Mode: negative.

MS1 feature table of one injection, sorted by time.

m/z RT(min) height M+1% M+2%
390.827 18.37 2.0e1 - -
394.838 18.37 1.9e1 - -
452.703 18.38 1.8e1 - -
216.829 18.38 1.7e1 - -
564.640 18.38 1.7e1 - -
672.568 18.40 1.4e1 - -
148.902 18.40 1.4e1 - -
421.757 18.40 1.4e1 - -
144.898 18.42 1.8e1 - -
357.719 18.42 1.7e1 - -
184.889 18.42 1.2e1 - -
189.887 18.42 1.0e1 - -
103.923 18.43 1.3e1 - -
416.738 18.43 1.2e1 - -
217.828 18.45 1.7e1 - -
187.889 18.45 1.7e1 - -
260.823 18.45 1.2e1 - -
633.597 18.45 7.1e0 - -
250.943 18.47 4.4e1 - -
219.827 18.47 1.6e1 - -
402.710 18.47 1.5e1 - -
344.868 18.47 1.0e1 - -
316.867 18.47 6.1e0 - -
592.593 18.49 1.3e1 - -
488.748 18.49 6.1e0 - -
184.892 18.50 1.1e1 - -
214.826 18.50 9.0e0 - -
305.787 18.52 4.6e1 - -
307.856 18.52 1.7e1 - -
532.716 18.52 9.1e0 - -
505.619 18.52 6.1e0 - -
299.785 18.54 2.2e1 - -
190.888 18.54 2.0e1 - -
218.832 18.54 1.7e1 - -
379.737 18.54 1.5e1 - -
231.818 18.54 1.0e1 - -
405.708 18.54 8.3e0 - -
143.897 18.55 1.8e1 - -
220.833 18.55 1.3e1 - -
469.786 18.55 1.1e1 - -
217.832 18.57 1.9e1 - -
116.931 18.57 7.1e0 - -
391.704 18.59 5.1e0 - -
270.861 18.59 4.1e0 - -
316.872 18.60 8.1e0 - -
256.823 18.60 7.1e0 - -
262.864 18.60 5.8e0 - -
304.787 18.62 4.7e1 - -
248.941 18.62 4.5e1 - -
247.940 18.62 2.3e1 - -
599.562 18.62 5.1e0 - -
555.640 18.62 5.1e0 - -
394.830 18.64 1.7e1 - -
364.724 18.64 1.6e1 - -
142.897 18.64 1.2e1 - -
404.711 18.64 1.0e1 - -
238.869 18.64 8.8e0 - -
306.788 18.66 3.6e1 - -
298.792 18.66 1.7e1 - -
513.608 18.66 7.1e0 - -
477.684 18.66 6.1e0 - -
308.788 18.67 3.6e1 - -
448.687 18.67 1.3e1 - -
537.729 18.67 1.2e1 - -
396.844 18.67 1.1e1 - -
562.651 18.67 9.2e0 - -
137.009 18.69 2.2e1 - -
392.830 18.69 1.6e1 - -
445.692 18.69 1.0e1 - -
145.904 18.69 9.1e0 - -
500.615 18.69 4.1e0 - -
512.625 18.71 7.1e0 - -
246.937 18.72 3.8e1 - -
301.795 18.72 2.5e1 - -
361.708 18.72 1.4e1 - -
249.818 18.72 1.3e1 - -
186.888 18.72 9.1e0 - -
480.697 18.72 9.1e0 - -
598.648 18.72 9.1e0 - -
646.663 18.72 6.1e0 - -
305.794 18.74 3.6e1 - -
247.943 18.74 2.0e1 - -
214.826 18.76 1.2e1 - -
684.601 18.76 8.1e0 - -
565.638 18.76 7.1e0 - -
390.828 18.77 1.9e1 - -
188.890 18.77 1.4e1 - -
391.825 18.77 1.3e1 - -
405.715 18.77 1.1e1 - -
538.738 18.77 8.1e0 - -
305.789 18.81 3.4e1 - -
306.784 18.81 3.2e1 - -
144.896 18.81 1.7e1 - -
187.893 18.81 1.0e1 - -
144.901 18.83 1.5e1 - -
451.762 18.84 1.3e1 - -
436.692 18.84 9.1e0 - -
214.828 18.84 9.0e0 - -
673.571 18.84 6.1e0 - -
361.728 18.86 1.3e1 - -
260.822 18.86 1.1e1 - -
683.630 18.86 5.1e0 - -
142.902 18.88 7.6e0 - -
667.534 18.88 5.1e0 - -
383.774 18.88 5.1e0 - -
102.947 18.89 2.0e1 - -
645.635 18.89 5.1e0 - -
218.827 18.91 1.5e1 - -
496.755 18.91 8.1e0 - -
668.524 18.91 6.1e0 - -
679.650 18.93 5.1e0 - -
328.932 18.93 5.1e0 - -
224.830 18.93 4.1e0 - -
244.821 18.93 4.1e0 - -
306.788 18.94 3.7e1 - -
540.727 18.94 9.1e0 - -
448.683 18.94 8.9e0 - -
261.826 18.94 8.5e0 - -
565.703 18.94 6.1e0 - -
305.795 18.96 3.6e1 - -
303.792 18.96 2.8e1 - -
299.794 18.96 1.4e1 - -
140.900 18.96 1.3e1 - -
317.763 18.96 6.4e0 - -
320.752 18.96 6.1e0 - -
186.887 18.96 5.1e0 - -
390.831 18.98 2.0e1 - -
146.900 18.98 1.9e1 - -
146.936 18.98 1.5e1 - -
214.832 18.98 1.0e1 - -
316.869 18.98 7.1e0 - -
215.830 18.98 7.1e0 - -
750.514 18.98 7.1e0 - -
457.795 18.98 7.1e0 - -
449.765 18.98 6.1e0 - -
450.687 19.00 1.5e1 - -
217.832 19.00 1.4e1 - -
296.791 19.00 1.2e1 - -
380.758 19.00 7.1e0 - -
481.734 19.00 6.1e0 - -
104.931 19.00 5.1e0 - -
344.861 19.01 1.1e1 - -
187.889 19.01 8.1e0 - -
568.715 19.01 6.1e0 - -
372.727 19.01 3.0e0 - -
102.933 19.03 4.3e0 - -
451.691 19.05 1.2e1 - -
246.938 19.06 3.9e1 - -
307.792 19.06 2.7e1 - -
485.696 19.06 5.1e0 - -
239.895 19.08 1.3e1 - -
345.872 19.08 5.1e0 - -
393.841 19.10 1.2e1 - -
488.783 19.10 5.1e0 - -
190.888 19.11 1.4e1 - -
183.013 19.11 1.0e1 - -
638.622 19.11 6.4e0 - -
486.776 19.11 3.0e0 - -
335.777 19.13 5.1e0 - -
449.698 19.15 1.0e1 - -
584.568 19.15 7.1e0 - -
749.525 19.17 5.1e0 - -
677.628 19.17 5.1e0 - -
308.871 19.17 5.1e0 - -
304.793 19.18 3.6e1 - -
218.834 19.18 1.6e1 - -
447.686 19.18 1.1e1 - -
308.783 19.20 3.1e1 - -
102.946 19.20 1.2e1 - -
238.876 19.20 7.1e0 - -
247.819 19.20 7.1e0 - -
220.831 19.23 1.4e1 - -
184.890 19.23 1.2e1 - -
260.829 19.23 6.1e0 - -
484.691 19.23 4.1e0 - -
148.906 19.25 1.1e1 - -
115.924 19.25 6.1e0 - -
735.497 19.25 4.1e0 - -
520.668 19.25 3.0e0 - -
300.789 19.27 2.2e1 - -
140.901 19.27 1.7e1 - -
392.827 19.28 1.7e1 - -
222.827 19.28 1.1e1 - -
186.888 19.28 1.1e1 - -
607.688 19.28 5.1e0 - -
187.886 19.30 1.1e1 - -
143.896 19.30 9.1e0 - -
102.952 19.30 9.1e0 - -
492.770 19.30 4.1e0 - -
640.676 19.32 9.1e0 - -
498.751 19.32 6.1e0 - -
250.943 19.34 3.9e1 - -
234.821 19.34 5.1e0 - -
190.892 19.35 1.6e1 - -
344.870 19.35 1.3e1 - -
298.800 19.37 1.9e1 - -
435.689 19.37 9.1e0 - -
348.845 19.37 6.1e0 - -
306.784 19.39 3.0e1 - -
360.719 19.39 1.3e1 - -
671.591 19.39 7.1e0 - -
